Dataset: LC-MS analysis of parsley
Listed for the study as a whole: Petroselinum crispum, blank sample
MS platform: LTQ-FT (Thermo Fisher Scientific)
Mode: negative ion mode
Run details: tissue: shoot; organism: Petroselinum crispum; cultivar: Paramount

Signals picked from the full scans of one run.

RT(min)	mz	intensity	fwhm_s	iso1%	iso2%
61.83	793.4367	1.2e5	19	47	13
61.83	839.4430	3.5e4	19	46	-
61.98	855.3851	1.3e5	17	47	13
61.98	809.3785	3.5e4	17	43	-
62.05	681.1451	1.0e4	31	-	-
62.11	558.1331	1.1e4	101	-	-
62.34	557.2595	7.5e4	21	31	9
62.40	307.1187	1.5e4	25	-	-
62.40	441.2490	1.4e4	16	25	-
62.47	289.1081	9.8e3	25	-	-
62.53	329.2333	1.6e4	28	18	-
62.61	1110.5141	5.8e4	19	58	-
62.85	242.1764	6.8e4	24	15	-
62.85	514.1432	1.1e4	33	-	-
62.94	1009.3317	1.3e4	48	-	-
63.01	701.2995	1.3e4	16	-	-
63.01	843.2097	1.0e4	16	-	-
63.09	855.3848	1.9e4	21	44	-
63.29	643.2598	2.0e4	17	35	-
63.29	599.2693	9.8e3	17	-	-
63.44	571.1449	1.6e4	29	30	-
63.44	933.3170	1.2e4	19	-	-
63.44	737.4120	9.4e3	29	-	-
63.52	269.0457	1.4e5	32	15	2
63.52	541.1343	9.7e3	29	-	-
63.52	573.2908	9.6e3	19	-	-
63.90	607.3268	2.2e4	19	30	-
63.90	563.2033	1.2e4	22	-	-
63.90	445.2358	1.1e4	175	-	-
63.99	761.2075	7.6e4	39	39	18
64.06	795.2489	1.4e5	29	44	13
64.06	751.2598	3.8e4	24	43	10
64.06	659.2739	2.4e4	18	-	-
64.06	1018.4793	1.3e4	24	-	-
64.06	657.2560	1.0e4	24	-	-
64.19	910.4366	3.6e4	20	47	-
64.19	575.2856	1.3e4	24	34	-
64.47	703.1660	9.8e4	31	41	25
64.47	659.1764	2.2e4	42	36	27
64.47	1007.3161	2.0e4	19	49	-
64.54	1115.5385	2.2e4	19	53	-
64.70	617.1659	4.0e4	29	35	9
64.70	1192.5660	1.5e4	30	-	-
64.88	299.0561	1.4e4	35	19	-
64.95	761.2072	5.5e4	30	44	14
65.03	1079.4425	9.3e3	19	-	-
65.10	857.4005	1.3e4	20	35	-
65.10	559.2754	1.3e4	26	-	-
65.10	513.2698	1.3e4	26	20	-
65.20	363.1811	4.6e4	27	22	-
65.20	955.4897	2.5e4	22	-	-
65.20	679.1516	2.3e4	26	28	-
65.20	1299.2870	1.4e4	33	75	-
65.20	1001.4946	1.3e4	22	62	-
65.29	883.4244	3.2e4	17	-	-
65.29	1139.4916	2.1e4	23	74	-
65.39	703.1659	8.0e4	42	39	14
65.39	659.1761	1.8e4	42	39	16
65.64	647.3273	1.0e5	19	36	-
65.64	617.1667	2.4e4	34	39	10
65.64	795.2505	1.9e4	23	45	-
65.64	534.2529	1.4e4	35	24	-
65.64	397.1351	1.2e4	19	-	-
65.72	809.2288	1.0e4	18	-	-
65.87	1114.5348	2.6e4	23	-	-
65.87	1192.5619	1.1e4	18	-	-
65.87	559.2750	1.1e4	18	-	-
65.87	513.2699	9.6e3	18	-	-
65.95	1025.4982	3.4e4	18	53	-
65.95	651.2669	1.5e4	14	45	-
65.95	897.4413	1.3e4	18	49	-
66.19	925.4354	4.5e4	19	49	-
66.34	972.4723	2.6e4	26	55	22
66.34	1034.5038	2.1e4	41	49	15
66.34	931.4259	1.1e4	16	-	-
66.53	1014.4837	8.7e4	34	56	24
66.53	1032.4925	3.5e4	38	52	-
66.53	481.2568	2.1e4	138	24	-
66.62	859.2818	4.7e4	21	52	15
66.82	647.3269	1.8e4	18	36	-
66.88	693.3327	4.6e4	18	35	9
66.95	816.4199	9.8e3	64	61	-
67.08	703.1664	3.6e4	21	39	-
67.08	659.1766	9.6e3	21	46	-
67.23	926.4660	4.6e4	21	51	20
67.23	1004.4991	2.0e4	36	59	-
67.32	953.4305	5.7e4	22	47	18
67.32	803.4050	4.6e4	50	43	15
67.32	849.4105	3.0e4	55	42	14
67.32	853.4151	1.7e4	22	-	-
67.32	867.4204	1.2e4	58	45	-
67.52	1138.5496	9.7e3	20	66	-
67.65	883.4154	5.2e4	20	45	14
67.65	837.4116	1.2e4	20	49	-
67.72	632.3003	4.7e4	19	38	-
67.78	986.4865	1.5e5	24	52	22
67.78	1004.4965	2.8e4	24	52	22
67.78	1176.5700	1.4e4	21	60	24
67.85	839.4368	3.5e4	17	51	18
68.15	679.1506	3.3e4	22	34	-
